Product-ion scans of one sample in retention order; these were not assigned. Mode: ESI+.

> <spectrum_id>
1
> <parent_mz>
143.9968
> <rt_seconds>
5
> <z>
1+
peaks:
83.9300 49
84.9378 56
84.9598 999
97.0077 65
102.9481 88
102.9703 192
119.9510 27
120.0236 233
120.9808 82
122.0191 278

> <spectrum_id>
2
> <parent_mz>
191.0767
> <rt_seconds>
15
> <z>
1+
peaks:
62.9821 122
84.0810 10
122.9244 26
128.0702 8
147.0029 21
149.0115 6
173.0297 21
174.0138 122
174.9979 78
191.0766 999

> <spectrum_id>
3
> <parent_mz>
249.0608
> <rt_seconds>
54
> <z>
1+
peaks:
81.9432 58
84.9598 118
129.0036 53
192.9111 107
220.9063 60
249.0609 999

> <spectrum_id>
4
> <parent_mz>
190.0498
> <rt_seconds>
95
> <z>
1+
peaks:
162.0548 999
190.0495 367

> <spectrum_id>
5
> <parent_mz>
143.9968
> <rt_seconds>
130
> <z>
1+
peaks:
72.0809 151
84.9597 999
86.0964 34
97.0074 173
102.0127 29
102.9701 136
120.0234 409
120.9808 29
121.9661 56
122.0190 425

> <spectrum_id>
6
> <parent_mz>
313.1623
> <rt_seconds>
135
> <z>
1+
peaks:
70.0654 81
84.0807 102
86.0964 114
313.1591 999

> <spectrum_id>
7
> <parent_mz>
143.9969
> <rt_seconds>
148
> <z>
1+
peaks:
84.9598 999
86.0964 121
97.0075 155
98.0601 32
102.0129 55
102.9703 212
120.0236 400
120.9807 65
121.9663 69
122.0192 428

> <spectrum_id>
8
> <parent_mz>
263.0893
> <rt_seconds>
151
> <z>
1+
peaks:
57.0845 39
70.0654 999
79.9890 51
120.0810 94
263.0895 203

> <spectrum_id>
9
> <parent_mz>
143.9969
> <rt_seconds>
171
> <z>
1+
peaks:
78.9974 64
84.9597 999
89.0384 134
97.0075 139
102.9700 155
117.0334 139
120.0235 489
120.9810 36
121.9659 123
122.0192 540

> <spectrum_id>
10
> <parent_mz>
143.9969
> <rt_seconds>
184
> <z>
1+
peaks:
78.9971 39
84.9598 999
86.0965 37
97.0075 115
102.9701 162
103.0541 35
120.0236 474
120.9803 30
121.9665 150
122.0192 513

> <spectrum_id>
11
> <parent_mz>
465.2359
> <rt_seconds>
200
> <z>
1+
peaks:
86.0964 138
95.0376 60
321.7289 74
465.2339 999

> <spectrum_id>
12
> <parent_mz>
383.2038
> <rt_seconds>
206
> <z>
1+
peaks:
226.0462 228
320.9989 67
343.1277 75
383.2045 999

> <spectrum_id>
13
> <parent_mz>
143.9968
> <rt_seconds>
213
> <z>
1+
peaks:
60.9580 94
84.9598 999
97.0075 147
102.0126 36
102.9702 192
103.0542 43
120.0235 482
120.9804 32
121.9661 198
122.0192 717

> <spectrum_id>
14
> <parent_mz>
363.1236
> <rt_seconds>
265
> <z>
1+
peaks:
60.0106 18
78.0045 19
178.0377 24
195.7709 26
261.1487 48
283.1289 209
284.1335 32
352.4243 28
363.1232 999

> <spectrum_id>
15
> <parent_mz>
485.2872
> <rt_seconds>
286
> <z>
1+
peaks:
74.9828 19
148.0012 23
209.1631 21
467.2762 219
485.2821 999

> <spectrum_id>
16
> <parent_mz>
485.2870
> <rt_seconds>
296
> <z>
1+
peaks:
72.9750 98
119.0855 110
159.1163 112
409.1826 215
467.2761 261
485.2822 999

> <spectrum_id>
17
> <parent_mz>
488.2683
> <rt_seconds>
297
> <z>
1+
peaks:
80.9480 999
85.9906 25
123.1155 31
175.1108 35
269.0128 28
411.2212 104
447.2413 420
453.2570 138
465.2532 485
466.2563 48

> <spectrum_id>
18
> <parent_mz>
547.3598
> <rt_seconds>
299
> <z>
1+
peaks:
61.4613 47
86.8180 49
114.2529 42
524.6601 58
529.3545 108
547.3604 999

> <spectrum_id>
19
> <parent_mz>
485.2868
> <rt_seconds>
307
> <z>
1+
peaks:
253.7374 27
467.2741 999
468.2800 174

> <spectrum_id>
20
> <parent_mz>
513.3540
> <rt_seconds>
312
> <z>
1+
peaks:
221.1401 55
227.2256 60
301.1567 69
345.2382 349
413.2352 64
431.2457 125
449.2572 112
467.2661 122
467.7993 55
513.3583 999

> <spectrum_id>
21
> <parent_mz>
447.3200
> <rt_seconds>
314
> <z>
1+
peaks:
51.9260 47
89.8634 58
153.9549 57
191.8056 63
418.2577 74
447.3189 999

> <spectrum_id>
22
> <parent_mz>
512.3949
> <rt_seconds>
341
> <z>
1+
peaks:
289.1780 215
345.2399 999
361.2354 948
365.2545 180
368.3304 177
429.2965 228
459.3471 232

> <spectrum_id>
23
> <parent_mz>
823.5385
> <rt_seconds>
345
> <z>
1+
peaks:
395.2262 35
413.2368 397
414.2391 42
431.2466 579
432.2505 41
449.2577 999
450.2596 92
467.2690 136
488.2179 22
666.1022 22

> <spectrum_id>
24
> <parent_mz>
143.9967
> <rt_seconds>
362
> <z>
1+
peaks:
60.9581 143
62.9294 122
79.0180 275
84.9598 530
88.0232 152
102.9703 46
103.9555 143
120.0236 83
121.9661 999
122.0191 400

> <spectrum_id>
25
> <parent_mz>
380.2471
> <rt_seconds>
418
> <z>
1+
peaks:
123.0442 39
189.0065 32
240.1010 34
321.2100 481
338.1857 82
339.1866 62
339.2211 999
340.2270 59
357.2311 592
362.2355 43

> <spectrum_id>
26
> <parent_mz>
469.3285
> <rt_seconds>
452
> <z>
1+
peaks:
161.9235 66
189.1504 65
369.2731 458
370.2821 99
469.3274 999

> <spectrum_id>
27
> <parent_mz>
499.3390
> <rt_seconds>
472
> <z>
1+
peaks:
100.1327 33
294.7398 43
491.8666 33
499.3419 999

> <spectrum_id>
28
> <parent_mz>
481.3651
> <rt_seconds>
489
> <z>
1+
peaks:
62.0323 21
73.8880 22
147.9914 25
191.1037 124
201.0409 29
264.1091 24
301.8890 25
329.2446 111
341.8841 30
481.3649 999

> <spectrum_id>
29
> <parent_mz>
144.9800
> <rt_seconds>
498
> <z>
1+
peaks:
62.9295 169
103.9556 143
120.9647 26
121.9661 999
144.9822 30

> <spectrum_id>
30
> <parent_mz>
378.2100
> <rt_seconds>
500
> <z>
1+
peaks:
72.9375 72
90.9477 38
98.8641 38
333.1508 111
335.1663 530
337.1824 999
338.1876 62
353.1748 47
355.1932 797
356.1934 74

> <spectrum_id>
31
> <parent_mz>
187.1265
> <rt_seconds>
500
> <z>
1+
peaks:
67.9729 49
83.0856 66
88.0214 444
122.9645 280
125.0645 51
145.9816 49
187.1235 999

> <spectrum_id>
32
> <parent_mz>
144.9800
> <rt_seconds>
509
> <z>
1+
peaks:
62.9295 197
103.9556 127
120.9649 33
121.9661 999
144.9819 46

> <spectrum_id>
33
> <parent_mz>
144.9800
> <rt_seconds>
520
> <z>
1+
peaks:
62.9294 174
103.9555 125
120.9648 22
121.9661 999
144.9819 39

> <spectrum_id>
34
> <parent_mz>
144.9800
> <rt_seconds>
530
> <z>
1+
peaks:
62.9294 206
103.9554 113
120.9649 32
121.9661 999
144.9820 41

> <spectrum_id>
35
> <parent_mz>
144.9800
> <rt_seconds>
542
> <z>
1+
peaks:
62.9294 186
103.9555 126
120.9646 43
121.9661 999
144.9820 46

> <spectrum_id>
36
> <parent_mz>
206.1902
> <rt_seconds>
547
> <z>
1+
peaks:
113.9636 231
114.9660 80
115.9641 921
131.9742 60
132.9760 39
133.9745 270
156.9908 41
165.9905 83
184.0012 92
206.1903 999

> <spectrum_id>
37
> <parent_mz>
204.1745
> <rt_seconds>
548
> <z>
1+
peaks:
72.9373 62
90.9477 25
112.9666 26
113.9636 999
131.9742 416
134.0963 16
148.1121 17
154.9902 98
204.1747 417

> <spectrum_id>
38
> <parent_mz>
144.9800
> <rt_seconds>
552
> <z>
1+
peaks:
62.9294 199
103.9555 114
120.9649 28
121.9661 999
144.9821 48

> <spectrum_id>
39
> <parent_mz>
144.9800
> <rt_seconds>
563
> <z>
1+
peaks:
62.9294 180
103.9555 132
120.9650 44
121.9661 999
144.9819 45

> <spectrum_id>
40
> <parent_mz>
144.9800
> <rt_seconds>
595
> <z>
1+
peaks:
62.9294 221
103.9556 112
120.9652 11
121.9661 999
144.9825 41

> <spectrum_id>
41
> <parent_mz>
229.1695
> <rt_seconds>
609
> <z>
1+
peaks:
66.0512 30
72.0646 30
103.8978 35
229.1693 999

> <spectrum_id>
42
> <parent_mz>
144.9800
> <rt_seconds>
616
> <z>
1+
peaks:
62.9294 189
80.9400 14
103.9557 119
120.9652 23
121.9661 999
144.9824 18

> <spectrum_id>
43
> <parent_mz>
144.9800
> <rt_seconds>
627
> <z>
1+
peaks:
62.9294 184
103.9556 125
120.9652 17
121.9660 999
144.9813 18

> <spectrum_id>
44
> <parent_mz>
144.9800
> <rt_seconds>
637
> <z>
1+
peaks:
62.9294 191
74.0805 16
74.9101 20
90.9586 13
103.9553 148
120.9649 21
121.9662 999
144.9826 32

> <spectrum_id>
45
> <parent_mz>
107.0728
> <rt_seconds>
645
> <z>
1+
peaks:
65.0388 111
107.0729 999

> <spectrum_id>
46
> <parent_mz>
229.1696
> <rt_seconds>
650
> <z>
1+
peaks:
149.1384 29
200.1302 33
229.1695 999

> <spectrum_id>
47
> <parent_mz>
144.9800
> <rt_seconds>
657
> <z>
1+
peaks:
62.9294 209
65.9675 14
66.9942 14
82.9470 15
103.9555 123
121.9661 999
144.9820 37

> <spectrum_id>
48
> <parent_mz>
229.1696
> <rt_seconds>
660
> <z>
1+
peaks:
99.0693 28
110.9546 28
152.1087 26
229.1697 999

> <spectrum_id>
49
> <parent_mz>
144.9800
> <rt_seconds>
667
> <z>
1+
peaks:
62.9295 184
72.8780 19
76.8944 17
103.9555 150
111.1104 18
120.9642 21
121.9660 999
128.9301 21
136.8812 19
144.9819 35

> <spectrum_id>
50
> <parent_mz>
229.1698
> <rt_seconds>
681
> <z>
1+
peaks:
51.5588 21
55.4713 27
82.7652 26
94.8693 26
97.4016 31
110.4645 28
229.1699 999

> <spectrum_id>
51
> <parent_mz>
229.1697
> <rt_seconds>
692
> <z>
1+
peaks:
51.0284 24
200.1319 39
229.1696 999

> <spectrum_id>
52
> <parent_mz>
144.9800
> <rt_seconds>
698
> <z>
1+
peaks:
62.0694 20
62.9294 198
72.8874 21
76.8905 24
103.9555 146
121.9661 999

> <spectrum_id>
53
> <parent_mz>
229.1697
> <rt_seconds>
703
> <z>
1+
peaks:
57.9489 13
109.9410 18
112.9865 17
148.0866 34
214.1595 17
229.1697 999

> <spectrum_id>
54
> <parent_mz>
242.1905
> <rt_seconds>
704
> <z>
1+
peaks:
129.1187 61
130.9919 55
160.0867 65
205.1675 57
242.1909 999

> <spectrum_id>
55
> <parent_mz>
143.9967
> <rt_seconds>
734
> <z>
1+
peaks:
62.9294 95
84.9597 999
97.0077 157
102.0130 51
102.9702 192
103.9554 74
120.0236 406
120.9650 59
121.9661 559
122.0191 748

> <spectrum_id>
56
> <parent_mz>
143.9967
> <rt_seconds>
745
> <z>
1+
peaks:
84.9377 37
84.9597 999
97.0076 95
102.9479 76
102.9702 191
120.0235 300
120.9649 39
120.9810 57
121.9661 110
122.0192 452

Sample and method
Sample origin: Rattus
Instrument: Q Exactive
Preparation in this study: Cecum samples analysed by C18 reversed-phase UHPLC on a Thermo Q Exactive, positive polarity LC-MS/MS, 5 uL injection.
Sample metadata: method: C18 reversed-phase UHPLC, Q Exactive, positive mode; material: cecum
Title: SEED - Rat Cecum
Accession: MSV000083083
